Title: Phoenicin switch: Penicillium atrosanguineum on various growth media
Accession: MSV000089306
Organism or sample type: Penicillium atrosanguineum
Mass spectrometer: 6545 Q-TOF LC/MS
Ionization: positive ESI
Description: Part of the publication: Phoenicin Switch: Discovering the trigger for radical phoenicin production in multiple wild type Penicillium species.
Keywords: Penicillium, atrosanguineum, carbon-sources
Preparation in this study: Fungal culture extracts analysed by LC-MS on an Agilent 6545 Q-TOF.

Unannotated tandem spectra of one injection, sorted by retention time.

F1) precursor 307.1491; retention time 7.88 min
175.0390 122
187.0383 36
189.0547 34
201.0538 36
203.0681 21
271.1325 152
289.1432 999
290.1455 27

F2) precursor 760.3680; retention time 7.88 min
186.2195 26
575.5013 171
755.7545 15
756.6669 10
757.4733 17
760.3783 999

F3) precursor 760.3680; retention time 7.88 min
101.0700 10
239.2394 43
280.2343 12
500.2037 124
500.8230 6
504.2110 12
575.5013 122
575.9123 10
598.2538 10
612.8224 20
742.3416 8
742.3746 14
755.6120 7
756.0585 15
756.1799 13
760.3780 999

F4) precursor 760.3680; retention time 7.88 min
55.0546 50
71.0878 59
81.0704 97
85.1022 68
97.1000 50
135.1178 55
161.1345 66
243.0961 67
255.0847 49
256.0927 636
257.0990 73
319.2607 43
328.1120 41
337.2713 68
350.1297 37
351.1146 39
356.9537 87
376.1483 50
394.1284 79
417.1949 37
456.2126 374
500.2037 999
500.9214 36
501.2011 35
527.2727 55
575.5099 198
623.0375 56
654.2956 61

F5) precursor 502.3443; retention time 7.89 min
57.0686 113
69.0690 289
125.1294 156
186.2195 130
197.1039 152
200.1384 116
205.1072 78
225.1611 89
232.1378 72
237.1622 137
250.1409 108
267.1713 100
270.0990 122
315.1825 106
327.2734 97
356.2621 110
358.2676 86
360.0820 72
365.3148 136
374.1334 88
374.2674 92
381.3139 215
393.3120 153
411.3266 280
438.3233 74
466.3322 501
467.3384 304
484.3390 999

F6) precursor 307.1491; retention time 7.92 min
173.0244 23
175.0391 133
187.0381 43
189.0549 25
271.1327 171
289.1430 999

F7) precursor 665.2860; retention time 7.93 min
130.0642 214
131.0688 20
170.0555 37
175.0393 21
228.0769 307
230.0916 219
242.0945 41
271.1313 65
289.1428 999
290.1422 22
307.1538 50
359.1493 115

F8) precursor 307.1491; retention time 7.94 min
175.0386 127
187.0403 52
189.0552 25
271.1333 164
289.1433 999
290.1448 27

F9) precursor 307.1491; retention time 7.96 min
175.0383 123
187.0378 29
189.0549 33
201.0537 26
261.1496 30
271.1330 114
289.1432 999
290.1468 21

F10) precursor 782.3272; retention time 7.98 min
213.1034 30
307.1518 116
440.1710 999
441.1723 40
442.7631 25
458.1822 299
746.3148 133
747.3148 36
764.3263 178
782.3373 503

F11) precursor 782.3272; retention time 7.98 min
167.0715 31
184.0706 29
185.1073 102
207.9975 35
213.1022 999
214.1036 34
228.0759 415
270.1269 21
289.1435 500
306.3543 22
307.1538 225
422.1620 39
440.1718 385

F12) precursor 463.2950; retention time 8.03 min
55.0526 24
68.0241 26
71.0880 35
95.0471 83
98.0320 42
111.0406 251
112.0478 78
127.0350 322
139.0754 72
156.0725 39
169.0849 54
186.0857 23
199.0949 119
215.0908 61
336.1552 37
337.1635 118
337.2396 44
337.6650 8
377.1945 153
391.2174 26
405.2166 24
463.3004 999

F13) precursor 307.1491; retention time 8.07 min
55.0531 20
175.0390 165
187.0377 49
189.0534 33
271.1328 103
289.1434 999

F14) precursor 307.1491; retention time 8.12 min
175.0385 119
187.0383 42
261.1485 31
271.1327 136
289.1432 999

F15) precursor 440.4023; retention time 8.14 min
62.0609 49
85.0637 13
102.0904 41
123.1159 88
155.0379 28
216.9803 30
228.0761 18
283.2637 124
300.2907 97
340.3199 594
341.3244 40
384.3477 32
422.3864 13
440.4080 999

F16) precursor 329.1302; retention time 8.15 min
118.0714 66
207.0867 88
221.1259 238
283.7977 98
311.1248 999

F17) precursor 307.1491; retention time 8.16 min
175.0383 116
187.0385 72
189.0547 36
201.0515 22
261.1490 21
271.1324 130
289.1430 999

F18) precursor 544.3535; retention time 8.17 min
83.0832 119
95.0814 117
134.0432 999
145.1012 275
161.1344 111
175.1131 431
177.1591 97
195.1737 174
197.1330 298
199.1470 87
269.1904 121
290.2093 102
293.2165 180
309.2262 38
323.2396 95
341.2501 60
349.2904 119
377.3174 714
391.1697 125
393.3130 351
411.3179 331

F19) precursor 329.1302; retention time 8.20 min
117.0709 138
235.0913 111
301.1798 229
311.1234 999
311.2737 106

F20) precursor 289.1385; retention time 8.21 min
55.0527 425
81.0699 127
91.0565 44
133.0987 123
150.0311 115
163.0402 85
163.0772 29
173.0249 83
173.0931 106
174.0266 88
175.0399 999
177.0165 87
187.0387 325
189.0553 251
191.0338 237
201.0552 390
205.0477 106
229.0831 72
233.0866 34
247.1341 135
261.1481 176
271.1328 252
287.1966 113

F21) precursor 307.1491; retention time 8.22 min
175.0386 144
187.0393 44
189.0539 26
201.0550 23
271.1326 169
289.1429 999

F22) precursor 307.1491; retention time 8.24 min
175.0385 114
187.0379 58
189.0554 27
201.0540 30
271.1330 123
289.1436 999

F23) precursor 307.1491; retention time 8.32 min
127.1128 21
175.0383 162
187.0386 47
189.0552 72
191.0294 33
215.0661 29
261.1482 26
271.1312 171
289.1428 999

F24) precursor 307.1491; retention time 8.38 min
55.0535 33
175.0382 168
187.0396 56
189.0541 32
201.0542 28
271.1318 142
289.1431 999

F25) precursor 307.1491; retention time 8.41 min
175.0391 159
187.0376 54
189.0527 38
271.1328 174
289.1436 999

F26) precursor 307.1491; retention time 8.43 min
175.0389 135
187.0376 34
189.0536 42
201.0539 27
261.1451 20
271.1320 121
289.1435 999
290.1445 30

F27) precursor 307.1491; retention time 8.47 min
175.0395 123
187.0404 50
189.0549 40
203.0704 21
261.1483 26
271.1329 175
289.1429 999

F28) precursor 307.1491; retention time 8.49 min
55.0543 20
175.0393 111
187.0373 46
189.0540 43
261.1483 27
271.1328 131
289.1432 999

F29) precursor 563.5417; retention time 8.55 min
111.1170 23
247.2419 128
265.2521 123
282.2792 999
283.2823 40

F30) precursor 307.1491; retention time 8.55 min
175.0393 153
187.0375 51
189.0540 34
201.0535 21
261.1482 21
271.1330 138
289.1434 999

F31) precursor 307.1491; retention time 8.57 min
175.0387 149
187.0406 56
189.0548 35
193.0460 25
271.1327 134
289.1432 999
290.1478 33

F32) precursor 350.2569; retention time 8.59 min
194.1115 134
231.1364 445
232.1441 999
269.2239 198
304.2642 213
333.1208 117
341.2495 205

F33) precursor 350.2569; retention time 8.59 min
43.0541 85
57.0684 22
69.0661 65
180.0594 35
185.9814 32
194.1144 316
208.1291 999
223.1005 82
295.1934 131
304.2570 123
313.2704 35

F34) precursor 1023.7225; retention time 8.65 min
69.0686 29
109.1002 27
134.0432 96
193.1930 30
379.3353 999
380.3470 29
388.2470 31
512.3727 412
1023.7373 524

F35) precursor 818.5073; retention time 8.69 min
134.0430 32
253.1948 23
307.1538 999
308.1555 28
379.3351 565
380.3380 20
512.3720 239
513.3755 26
818.5186 84

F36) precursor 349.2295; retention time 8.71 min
115.8957 13
119.0460 15
145.0611 15
159.0747 17
195.1000 76
207.0917 13
209.1136 36
231.1330 12
235.1293 524
247.1376 20
249.1445 167
251.1310 20
259.1703 14
275.1201 13
303.1560 16
331.1869 117
333.2024 13
349.2346 999

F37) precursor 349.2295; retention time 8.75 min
195.0964 63
203.1076 15
207.0991 17
209.1199 13
217.1131 14
229.1620 11
235.1299 351
236.1361 15
245.1862 19
249.1464 86
265.1407 15
275.1261 14
287.1968 70
303.1511 40
331.1930 63
347.1689 8
349.2345 999

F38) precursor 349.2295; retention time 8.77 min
160.0874 25
175.1085 13
177.0806 18
195.0990 36
207.1008 33
209.1135 42
215.1362 21
225.1081 18
231.1380 22
235.1304 441
249.1467 89
265.1347 33
275.1254 14
287.1985 44
288.2045 25
304.1619 38
331.1865 132
349.2342 999

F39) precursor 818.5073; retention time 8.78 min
57.0709 22
134.0465 39
307.1536 999
308.1545 23
379.3349 726
380.3390 24
512.3721 362
513.3704 25
818.5150 108

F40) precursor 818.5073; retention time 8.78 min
57.0702 43
69.0699 25
125.1320 42
134.0437 62
253.1953 37
289.1427 34
307.1537 999
308.1566 27
309.2576 21
379.3353 518
512.3768 39

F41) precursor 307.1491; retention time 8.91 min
175.0393 140
187.0378 57
189.0533 26
191.0323 21
201.0565 30
261.1473 23
271.1329 133
289.1434 999

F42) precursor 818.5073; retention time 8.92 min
134.0466 30
307.1539 999
308.1604 35
379.3351 612
380.3419 44
512.3732 252
818.5169 70

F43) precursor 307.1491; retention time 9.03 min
134.0349 22
134.0589 24
175.0387 127
187.0379 66
189.0505 21
191.0323 28
201.0506 21
271.1336 167
289.1432 999
290.1483 21

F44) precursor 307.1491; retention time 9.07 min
175.0392 105
187.0383 48
189.0550 28
201.0544 28
271.1325 138
289.1437 999
290.1477 21

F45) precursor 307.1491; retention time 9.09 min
175.0381 128
187.0385 54
189.0546 33
201.0555 29
261.1483 21
271.1326 130
289.1430 999

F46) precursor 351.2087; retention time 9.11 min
66.9792 21
123.0411 33
139.0352 27
151.0723 52
165.0892 46
175.1294 11
195.0972 72
209.1112 83
225.1051 13
233.1446 24
247.1543 16
263.1234 16
277.1412 53
287.1261 29
289.1482 9
289.2093 54
291.1477 18
291.1892 41
315.1209 35
333.1384 38
333.2028 178
351.2131 999

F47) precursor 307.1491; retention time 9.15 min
55.0535 21
175.0394 125
187.0373 59
189.0542 39
201.0532 22
271.1303 106
289.1433 999
290.1464 31

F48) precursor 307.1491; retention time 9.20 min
175.0379 129
187.0384 47
191.0662 21
201.0533 22
271.1325 127
289.1434 999
290.1433 28

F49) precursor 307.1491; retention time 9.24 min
175.0392 160
187.0405 39
189.0550 20
191.0323 23
193.0484 26
201.0530 30
271.1337 146
289.1424 999
290.1444 37
307.1531 22

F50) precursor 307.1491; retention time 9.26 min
157.0278 25
175.0391 127
187.0379 74
189.0539 24
191.0329 52
201.0537 42
261.1480 24
271.1333 117
289.1424 999
290.1446 27

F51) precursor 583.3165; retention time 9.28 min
81.0697 51
109.0966 38
134.0430 24
175.0397 55
187.0361 26
227.0723 27
253.0462 27
263.1645 25
277.1810 34
301.1438 999
302.1441 42
319.1528 135
547.3100 33
565.3149 193
